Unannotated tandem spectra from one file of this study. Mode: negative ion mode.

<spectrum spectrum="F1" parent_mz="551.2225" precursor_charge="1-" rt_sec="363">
<x>78.958 99.925 116.927 117.927 152.994</x>
<relInt>6 2 100 5 4</relInt>
</spectrum>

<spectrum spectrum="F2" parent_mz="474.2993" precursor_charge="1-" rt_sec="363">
<x>59.013 61.987 78.958 79.956 80.964 96.959 96.968 134.046 144.111 158.925 280.267 339.078 376.322 411.306 412.310 413.310 414.313</x>
<relInt>3 100 31 3 3 2 5 35 5 3 3 3 2 2 5 30 8</relInt>
</spectrum>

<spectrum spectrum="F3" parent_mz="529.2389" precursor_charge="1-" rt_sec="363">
<x>59.013 78.958 92.927 94.924 96.968 99.925 116.927 117.927 143.045 152.994 255.232 280.861 331.263 333.281 411.304 412.309 487.237 494.227</x>
<relInt>4 17 3 8 6 6 100 6 2 5 10 7 2 4 30 15 4 9</relInt>
</spectrum>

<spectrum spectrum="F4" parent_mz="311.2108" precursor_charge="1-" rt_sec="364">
<x>59.013 143.106 144.111 145.113 183.012 223.204 267.198</x>
<relInt>4 4 100 4 3 8 2</relInt>
</spectrum>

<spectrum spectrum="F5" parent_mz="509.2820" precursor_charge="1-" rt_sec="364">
<x>78.958 96.968 152.994 281.246 282.251 283.262 284.268 411.305 412.311</x>
<relInt>38 100 17 41 4 14 5 8 3</relInt>
</spectrum>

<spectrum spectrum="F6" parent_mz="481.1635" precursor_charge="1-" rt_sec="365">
<x>78.958 140.011 152.995 196.038 214.049 255.232 283.262 284.268</x>
<relInt>13 5 4 12 2 7 100 24</relInt>
</spectrum>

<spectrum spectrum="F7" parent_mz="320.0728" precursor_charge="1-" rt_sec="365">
<x>59.013 78.958 79.956 80.964 96.959 121.029 143.106 144.111 145.113 223.029 249.059 261.040 293.048</x>
<relInt>58 8 3 8 5 3 3 100 5 12 7 3 4</relInt>
</spectrum>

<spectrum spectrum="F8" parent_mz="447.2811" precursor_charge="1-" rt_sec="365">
<x>74.024 78.958 79.956 80.964 96.959 134.046 144.965 148.999 152.995 156.994 216.781 301.016 327.371 411.307 411.369 412.312</x>
<relInt>14 19 5 3 6 3 2 5 4 4 4 5 2 100 4 17</relInt>
</spectrum>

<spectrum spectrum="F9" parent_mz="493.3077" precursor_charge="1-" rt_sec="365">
<x>59.013 78.958 152.994 347.286 411.306 412.310 414.269 433.283 434.290 493.308</x>
<relInt>3 9 5 4 100 21 2 8 2 12</relInt>
</spectrum>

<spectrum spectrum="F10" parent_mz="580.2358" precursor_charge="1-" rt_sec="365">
<x>59.013 78.958 141.959 144.109 152.995 168.042 179.890 196.893 224.070 281.246 282.252 283.262 411.307 412.311 413.310 506.325</x>
<relInt>15 23 2 3 16 3 2 4 8 100 8 5 4 12 3 4</relInt>
</spectrum>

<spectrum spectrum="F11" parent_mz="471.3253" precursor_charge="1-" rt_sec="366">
<x>78.958 347.287 411.306 412.311 413.311</x>
<relInt>4 3 100 19 2</relInt>
</spectrum>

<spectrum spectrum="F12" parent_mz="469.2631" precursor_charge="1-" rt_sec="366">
<x>59.013 78.958 96.959 96.969 152.994 255.232 347.287 411.306 412.311 469.267</x>
<relInt>1 17 2 6 8 2 3 70 12 100</relInt>
</spectrum>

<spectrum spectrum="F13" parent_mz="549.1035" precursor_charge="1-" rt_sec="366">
<x>78.958 96.968 114.933 121.028 122.032 152.994 154.999 165.018 181.066 225.056 313.075 417.094</x>
<relInt>15 3 6 100 4 16 2 42 3 2 2 2</relInt>
</spectrum>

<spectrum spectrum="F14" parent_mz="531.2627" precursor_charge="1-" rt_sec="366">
<x>78.958 96.959 96.968 116.927 152.994 255.232 256.238 307.261 333.280 411.306 412.310 513.254 514.257 531.267</x>
<relInt>41 14 100 3 5 8 2 2 2 16 5 10 2 15</relInt>
</spectrum>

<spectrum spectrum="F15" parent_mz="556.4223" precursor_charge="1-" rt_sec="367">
<x>59.013 61.987 78.958 96.968 140.011 152.994 224.069 241.012 255.232 256.237 257.240 281.246 282.252 303.232 359.297 411.306 412.311 506.325</x>
<relInt>8 7 52 5 4 13 10 8 12 12 5 100 13 5 5 86 20 6</relInt>
</spectrum>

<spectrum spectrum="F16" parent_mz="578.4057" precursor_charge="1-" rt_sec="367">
<x>59.013 61.987 78.958 96.968 115.039 128.035 140.011 144.111 152.994 196.037 279.232 283.262 284.268 347.287 411.306 412.310 433.290 578.398</x>
<relInt>7 4 42 8 12 4 4 18 19 5 9 37 4 5 100 26 6 9</relInt>
</spectrum>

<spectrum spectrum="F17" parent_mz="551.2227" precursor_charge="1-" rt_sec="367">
<x>59.013 78.958 96.968 99.925 116.927 117.927 121.028 152.994 253.217 411.305 469.265</x>
<relInt>2 15 3 2 100 6 3 10 4 2 3</relInt>
</spectrum>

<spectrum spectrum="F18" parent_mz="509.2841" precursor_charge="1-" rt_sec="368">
<x>78.958 96.968 152.994 227.033 281.246 282.251 283.262 284.268 411.306 412.310 509.285</x>
<relInt>50 100 36 2 98 11 34 10 10 4 3</relInt>
</spectrum>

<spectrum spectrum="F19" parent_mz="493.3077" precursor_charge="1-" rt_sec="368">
<x>59.013 78.958 152.995 196.038 269.249 347.286 411.306 412.310 433.283 493.306</x>
<relInt>3 15 9 2 3 4 100 19 7 12</relInt>
</spectrum>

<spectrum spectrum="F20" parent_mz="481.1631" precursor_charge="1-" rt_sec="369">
<x>78.958 140.011 152.995 196.038 214.049 255.232 283.262 284.268</x>
<relInt>13 5 3 11 2 6 100 24</relInt>
</spectrum>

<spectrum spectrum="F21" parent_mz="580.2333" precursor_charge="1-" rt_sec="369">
<x>59.013 78.958 152.995 168.043 196.893 224.070 242.079 281.246 282.251 283.262 412.311 506.324</x>
<relInt>14 20 13 3 3 9 2 100 8 4 2 4</relInt>
</spectrum>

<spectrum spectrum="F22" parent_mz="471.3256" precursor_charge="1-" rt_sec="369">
<x>78.958 347.287 411.306 412.311 413.310</x>
<relInt>6 3 100 19 3</relInt>
</spectrum>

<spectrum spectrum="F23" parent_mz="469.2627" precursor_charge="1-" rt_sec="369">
<x>59.013 78.958 80.965 96.959 96.968 152.995 154.062 181.160 225.149 226.996 241.217 242.175 255.231 346.282 347.287 411.306 412.310 469.266</x>
<relInt>2 23 2 3 9 9 3 5 9 2 2 26 3 2 3 68 13 100</relInt>
</spectrum>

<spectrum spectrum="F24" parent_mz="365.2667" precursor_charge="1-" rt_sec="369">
<x>59.013 78.958 79.956 80.964 96.959 283.109 283.262 284.268</x>
<relInt>20 11 4 5 8 2 100 9</relInt>
</spectrum>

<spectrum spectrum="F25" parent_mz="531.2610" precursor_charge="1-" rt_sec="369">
<x>61.987 78.958 96.959 96.968 116.927 140.011 143.045 152.994 255.232 256.238 305.249 307.261 333.281 334.282 411.306 412.312 513.256 531.267</x>
<relInt>3 47 15 100 3 3 2 9 12 3 2 3 4 3 16 4 10 12</relInt>
</spectrum>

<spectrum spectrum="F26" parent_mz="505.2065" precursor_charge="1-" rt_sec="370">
<x>78.958 96.959 96.968 105.070 149.060 152.995 168.043 196.038 224.070 279.232 281.246 307.262 309.279</x>
<relInt>25 3 3 3 26 7 4 2 8 3 100 4 17</relInt>
</spectrum>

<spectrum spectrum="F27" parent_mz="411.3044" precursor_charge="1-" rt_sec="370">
<x>71.046 98.068 252.208 253.213 290.221 291.227 328.271 330.285 346.282 347.287 348.297 349.304 357.273 366.308 367.318 393.294 411.306</x>
<relInt>1 1 1 1 1 1 1 1 2 5 2 2 1 1 1 1 100</relInt>
</spectrum>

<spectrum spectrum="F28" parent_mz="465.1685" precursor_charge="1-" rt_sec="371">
<x>78.958 96.959 122.000 140.011 152.995 196.038 197.042 265.253 267.268 268.270 269.249 283.263 403.260</x>
<relInt>100 7 3 41 7 42 3 2 29 7 3 3 5</relInt>
</spectrum>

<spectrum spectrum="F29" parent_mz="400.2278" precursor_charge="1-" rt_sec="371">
<x>59.013 78.958 79.956 80.964 90.938 99.925 116.927 144.109 198.127 254.189 255.193 270.129 284.145 286.161 310.145 313.181 314.187 356.239</x>
<relInt>16 14 9 10 6 4 5 4 54 79 7 9 8 5 11 100 11 15</relInt>
</spectrum>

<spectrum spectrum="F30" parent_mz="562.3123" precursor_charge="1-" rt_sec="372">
<x>59.013 78.958 96.959 96.968 115.039 128.035 140.010 143.045 143.071 152.995 196.038 196.893 283.262 284.268 337.310 365.339 464.308 480.303</x>
<relInt>4 49 3 10 5 5 9 3 11 23 14 4 100 14 5 8 3 4</relInt>
</spectrum>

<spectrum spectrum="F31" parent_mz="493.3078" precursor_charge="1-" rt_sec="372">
<x>59.013 78.958 140.011 152.995 168.043 196.039 269.249 297.240 347.288 411.307 412.312 414.270 433.285 493.306</x>
<relInt>3 27 3 13 2 5 7 3 3 100 18 2 7 12</relInt>
</spectrum>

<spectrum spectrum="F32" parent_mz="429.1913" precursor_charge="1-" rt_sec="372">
<x>59.013 78.958 79.956 80.964 105.069 116.050 149.060 150.063</x>
<relInt>3 7 2 3 17 5 100 4</relInt>
</spectrum>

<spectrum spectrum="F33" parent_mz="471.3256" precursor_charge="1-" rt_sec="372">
<x>59.013 78.958 79.956 96.959 96.968 152.995 347.287 411.306 412.311 413.311</x>
<relInt>2 10 3 3 3 2 2 100 19 3</relInt>
</spectrum>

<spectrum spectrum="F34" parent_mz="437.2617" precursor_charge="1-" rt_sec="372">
<x>74.024 78.958 96.968 140.011 152.994 153.999 171.004 196.038 197.041 239.238 240.241 255.232 283.262 377.247</x>
<relInt>4 78 5 16 100 2 3 12 2 7 4 15 2 3</relInt>
</spectrum>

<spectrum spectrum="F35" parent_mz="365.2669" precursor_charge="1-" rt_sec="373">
<x>59.013 78.958 79.956 80.964 96.959 144.109 283.262 284.268</x>
<relInt>22 10 2 3 3 4 100 9</relInt>
</spectrum>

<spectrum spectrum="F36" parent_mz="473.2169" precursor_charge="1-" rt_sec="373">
<x>59.013 61.987 78.958 79.956 96.968 134.046 412.310 413.310</x>
<relInt>100 2 7 2 2 6 12 4</relInt>
</spectrum>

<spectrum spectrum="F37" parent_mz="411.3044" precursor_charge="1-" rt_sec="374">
<x>71.046 98.068 252.207 290.221 291.231 328.271 330.284 345.276 346.283 347.287 348.298 349.305 357.273 366.307 367.317 375.283 393.295 411.306</x>
<relInt>1 1 1 1 1 1 1 1 2 5 2 2 1 1 1 1 1 100</relInt>
</spectrum>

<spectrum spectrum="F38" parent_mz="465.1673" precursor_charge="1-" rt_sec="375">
<x>78.958 96.959 122.000 140.010 152.994 196.038 197.041 265.253 267.268 268.274 269.249 283.262 403.259 404.261</x>
<relInt>100 6 3 45 7 43 3 2 30 8 3 2 5 2</relInt>
</spectrum>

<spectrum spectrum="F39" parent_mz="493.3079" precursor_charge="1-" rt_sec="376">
<x>59.013 78.958 96.968 140.011 152.995 168.044 196.036 269.246 297.240 347.290 411.301 411.360 412.305 433.287</x>
<relInt>3 39 4 4 18 3 7 9 4 4 100 2 20 7</relInt>
</spectrum>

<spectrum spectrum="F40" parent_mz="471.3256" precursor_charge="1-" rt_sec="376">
<x>59.013 78.958 79.956 96.959 96.968 152.995 347.287 411.306 412.311 413.310</x>
<relInt>3 11 3 3 3 3 3 100 20 2</relInt>
</spectrum>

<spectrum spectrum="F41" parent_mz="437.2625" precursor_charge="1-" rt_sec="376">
<x>74.024 75.030 78.958 96.968 140.011 152.995 171.004 196.038 239.238 240.242 255.232 283.262 377.249</x>
<relInt>17 2 72 5 12 100 2 8 5 3 13 2 2</relInt>
</spectrum>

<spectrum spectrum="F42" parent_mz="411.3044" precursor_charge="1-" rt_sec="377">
<x>71.046 98.068 252.208 290.221 291.231 328.270 330.283 346.282 347.287 348.297 349.304 357.275 366.307 367.318 393.294 411.306</x>
<relInt>1 1 1 1 1 1 1 3 5 2 2 1 1 1 1 100</relInt>
</spectrum>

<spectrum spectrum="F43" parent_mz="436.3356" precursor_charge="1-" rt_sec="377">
<x>74.024 75.030 78.958 96.968 140.011 152.995 196.038 239.202 239.238 255.232 392.349 436.340</x>
<relInt>100 4 56 3 15 57 17 3 13 5 5 44</relInt>
</spectrum>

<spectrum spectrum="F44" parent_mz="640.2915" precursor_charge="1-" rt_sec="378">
<x>78.958 99.925 116.927 117.927 152.995</x>
<relInt>6 4 100 7 3</relInt>
</spectrum>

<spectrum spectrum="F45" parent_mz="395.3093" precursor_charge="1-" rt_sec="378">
<x>59.013 78.958 376.291 377.296 395.311</x>
<relInt>1 1 3 3 100</relInt>
</spectrum>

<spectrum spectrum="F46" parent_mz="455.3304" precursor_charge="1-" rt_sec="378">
<x>78.958 394.300 395.311 396.317</x>
<relInt>3 2 100 22</relInt>
</spectrum>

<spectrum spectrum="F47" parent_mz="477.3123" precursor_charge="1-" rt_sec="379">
<x>59.013 78.958 96.968 140.010 152.994 196.037 224.069 251.200 252.203 253.217 279.232 280.236 281.246 394.302 395.311 396.317 477.313</x>
<relInt>9 24 2 4 7 5 2 13 10 5 4 3 32 3 100 22 24</relInt>
</spectrum>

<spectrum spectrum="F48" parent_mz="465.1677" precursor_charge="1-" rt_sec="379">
<x>78.958 96.959 122.000 140.011 152.995 196.038 197.041 239.203 265.254 267.268 268.270 403.259</x>
<relInt>100 5 4 45 7 47 4 3 3 32 8 4</relInt>
</spectrum>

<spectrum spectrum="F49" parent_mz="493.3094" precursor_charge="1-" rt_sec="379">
<x>59.013 78.958 96.968 140.011 152.995 168.043 196.036 269.246 295.264 297.240 297.278 346.284 347.290 395.314 411.300 411.360 412.305 433.285</x>
<relInt>4 39 17 4 16 3 7 8 2 4 2 2 4 4 100 2 20 8</relInt>
</spectrum>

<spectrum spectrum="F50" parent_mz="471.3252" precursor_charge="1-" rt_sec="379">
<x>59.013 74.023 78.958 96.959 96.969 152.994 347.286 411.306 412.311 413.310 436.339</x>
<relInt>2 3 9 3 2 3 3 100 18 2 2</relInt>
</spectrum>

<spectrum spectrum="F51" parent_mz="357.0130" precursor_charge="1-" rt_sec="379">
<x>59.013 61.987 74.989 78.958 79.956 80.964 89.042 91.021 96.959 96.968 116.927 121.028 208.977 266.963 282.996 340.981 342.958 357.012</x>
<relInt>11 3 4 100 9 5 17 4 4 7 4 3 5 11 10 15 3 45</relInt>
</spectrum>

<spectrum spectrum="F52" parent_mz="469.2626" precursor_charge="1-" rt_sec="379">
<x>59.013 61.987 78.958 79.956 80.963 96.959 96.968 116.927 152.995 226.997 227.995 228.994 255.233 347.287 377.248 411.307 412.312 469.266</x>
<relInt>8 3 81 5 3 6 29 3 19 12 4 5 8 3 3 68 13 100</relInt>
</spectrum>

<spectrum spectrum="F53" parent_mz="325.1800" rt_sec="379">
<x>59.013 78.958 134.046 137.096 183.010 184.019 243.197 263.202 279.198 281.212 307.190 325.182</x>
<relInt>6 100 15 2 11 3 3 4 4 2 7 62</relInt>
</spectrum>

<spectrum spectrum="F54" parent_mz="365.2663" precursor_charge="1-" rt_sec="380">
<x>59.013 78.958 79.956 80.964 96.959 235.133 283.262 284.268 305.175</x>
<relInt>22 5 2 3 5 2 100 8 6</relInt>
</spectrum>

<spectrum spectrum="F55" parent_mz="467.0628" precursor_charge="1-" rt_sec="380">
<x>59.013 78.958 80.962 96.959 96.968 140.011 152.995 168.043 170.988 196.038 197.041 198.042 223.029 226.997 268.274 269.249 269.278 270.252</x>
<relInt>3 100 4 8 21 14 11 3 3 10 4 4 5 20 3 16 4 4</relInt>
</spectrum>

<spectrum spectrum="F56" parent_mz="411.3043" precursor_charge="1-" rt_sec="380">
<x>71.046 252.208 253.213 290.225 291.231 328.270 330.283 345.275 346.282 347.287 348.296 349.304 357.273 366.307 367.316 375.283 393.294 411.306</x>
<relInt>1 1 1 1 1 1 1 1 2 5 2 2 1 1 1 1 1 100</relInt>
</spectrum>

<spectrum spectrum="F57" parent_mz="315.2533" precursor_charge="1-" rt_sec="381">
<x>59.013 79.956 80.964 83.049 95.951 96.959 127.112 141.127 171.103 187.134 221.153 223.026 255.233 283.109 284.114 297.246 313.240 315.255</x>
<relInt>2 4 2 5 3 12 1 1 2 2 11 4 2 56 4 7 5 100</relInt>
</spectrum>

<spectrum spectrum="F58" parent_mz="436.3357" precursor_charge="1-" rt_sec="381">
<x>74.023 75.030 78.958 96.968 140.011 152.994 153.999 171.006 196.038 239.202 239.238 255.232 283.262 392.348 436.339</x>
<relInt>81 3 82 5 16 100 4 2 19 4 13 7 2 4 36</relInt>
</spectrum>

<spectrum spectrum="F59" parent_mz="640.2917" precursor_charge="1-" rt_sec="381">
<x>78.958 99.925 116.927 117.927</x>
<relInt>3 3 100 7</relInt>
</spectrum>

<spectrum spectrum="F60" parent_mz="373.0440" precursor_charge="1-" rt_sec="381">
<x>59.013 61.987 74.989 78.958 79.956 80.964 89.042 91.021 93.000 96.959 149.009 208.973 223.029 225.005 340.982 357.012 358.013 358.990</x>
<relInt>12 3 18 6 5 4 4 100 10 3 6 4 3 15 3 24 4 19</relInt>
</spectrum>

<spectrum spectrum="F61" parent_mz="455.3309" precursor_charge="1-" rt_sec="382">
<x>59.013 78.958 96.968 152.995 227.203 228.206 229.208 230.211 395.311 396.317</x>
<relInt>3 23 7 5 5 6 5 2 100 22</relInt>
</spectrum>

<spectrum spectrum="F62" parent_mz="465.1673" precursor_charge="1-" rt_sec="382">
<x>78.958 96.959 122.000 140.011 152.994 196.038 197.041 239.202 265.253 267.268 268.274 403.259</x>
<relInt>100 4 4 48 6 50 3 2 2 35 9 5</relInt>
</spectrum>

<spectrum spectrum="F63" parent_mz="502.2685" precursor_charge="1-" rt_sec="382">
<x>78.958 89.023 152.995 168.043 224.070 227.199 228.206 242.079 277.214 304.238 305.248 452.281</x>
<relInt>12 4 3 2 8 100 7 2 4 4 8 7</relInt>
</spectrum>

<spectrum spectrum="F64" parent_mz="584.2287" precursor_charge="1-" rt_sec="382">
<x>59.013 61.987 78.958 116.927 117.927 152.994 168.042 224.070 225.071 242.078 283.262 284.268 285.269 509.346</x>
<relInt>21 6 20 69 4 9 4 11 4 2 61 100 13 5</relInt>
</spectrum>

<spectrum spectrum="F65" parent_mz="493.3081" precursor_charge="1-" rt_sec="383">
<x>59.013 61.987 78.958 96.959 96.968 140.011 152.995 168.043 196.038 269.249 283.262 295.264 295.302 297.245 297.278 411.306 412.311 433.292</x>
<relInt>6 4 100 4 12 13 38 7 21 22 4 6 4 6 8 86 17 6</relInt>
</spectrum>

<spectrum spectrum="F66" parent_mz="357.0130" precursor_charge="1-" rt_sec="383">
<x>59.013 61.987 78.958 79.956 80.964 89.042 91.021 96.968 125.096 157.123 160.141 208.974 266.962 282.995 301.005 340.982 342.963 357.012</x>
<relInt>9 6 100 5 6 15 4 4 7 4 4 6 10 9 3 15 4 41</relInt>
</spectrum>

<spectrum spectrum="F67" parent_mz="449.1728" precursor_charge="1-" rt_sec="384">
<x>59.013 61.987 74.024 78.958 96.959 140.011 152.995 196.038 214.049 225.006 226.997 251.201 252.204 253.217 253.252 281.246 301.016</x>
<relInt>4 3 3 67 7 14 8 15 3 3 4 11 3 100 10 10 3</relInt>
</spectrum>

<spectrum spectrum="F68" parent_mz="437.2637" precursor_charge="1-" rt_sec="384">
<x>74.024 75.030 78.958 96.968 140.011 152.994 160.141 171.004 196.038 255.232 283.262 392.349 393.351</x>
<relInt>87 10 57 4 5 100 3 3 3 8 2 3 3</relInt>
</spectrum>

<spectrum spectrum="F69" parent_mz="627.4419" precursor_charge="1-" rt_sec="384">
<x>59.013 78.958 96.968 116.927 143.045 152.995 160.141 161.144 168.043 224.070 227.199 228.202 242.080 329.251 452.273</x>
<relInt>2 19 3 6 2 11 74 5 3 8 100 9 2 3 6</relInt>
</spectrum>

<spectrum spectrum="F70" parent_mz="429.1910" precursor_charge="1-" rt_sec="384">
<x>59.013 78.958 79.956 80.964 105.069 149.060 150.063</x>
<relInt>5 6 2 4 16 100 4</relInt>
</spectrum>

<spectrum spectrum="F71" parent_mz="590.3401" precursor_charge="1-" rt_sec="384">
<x>61.987 78.958 96.959 96.968 116.927 128.034 143.045 143.071 149.060 152.995 157.123 160.141 161.144 171.103 281.246 283.262 284.269 365.338</x>
<relInt>2 19 3 7 5 3 4 4 12 10 2 100 5 7 4 18 3 3</relInt>
</spectrum>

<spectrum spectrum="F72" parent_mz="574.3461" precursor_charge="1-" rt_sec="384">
<x>78.958 152.995 160.141 161.144</x>
<relInt>3 4 100 5</relInt>
</spectrum>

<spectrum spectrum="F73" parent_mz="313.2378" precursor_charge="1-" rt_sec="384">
<x>57.034 59.013 71.049 91.021 99.080 129.091 141.127 171.101 183.137 195.138 201.111 255.197 277.215 293.209 295.225 297.989 311.220 313.240</x>
<relInt>1 2 1 5 3 6 1 1 11 1 1 2 2 2 10 1 1 100</relInt>
</spectrum>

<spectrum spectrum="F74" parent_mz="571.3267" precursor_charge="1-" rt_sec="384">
<x>78.958 96.969 152.995 153.999 157.123 158.126 241.013 255.233 256.234 315.047</x>
<relInt>24 4 58 2 100 4 12 28 3 5</relInt>
</spectrum>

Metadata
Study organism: Rattus norvegicus
Instrument: Thermo Q Exactive HF-X Orbitrap
Method: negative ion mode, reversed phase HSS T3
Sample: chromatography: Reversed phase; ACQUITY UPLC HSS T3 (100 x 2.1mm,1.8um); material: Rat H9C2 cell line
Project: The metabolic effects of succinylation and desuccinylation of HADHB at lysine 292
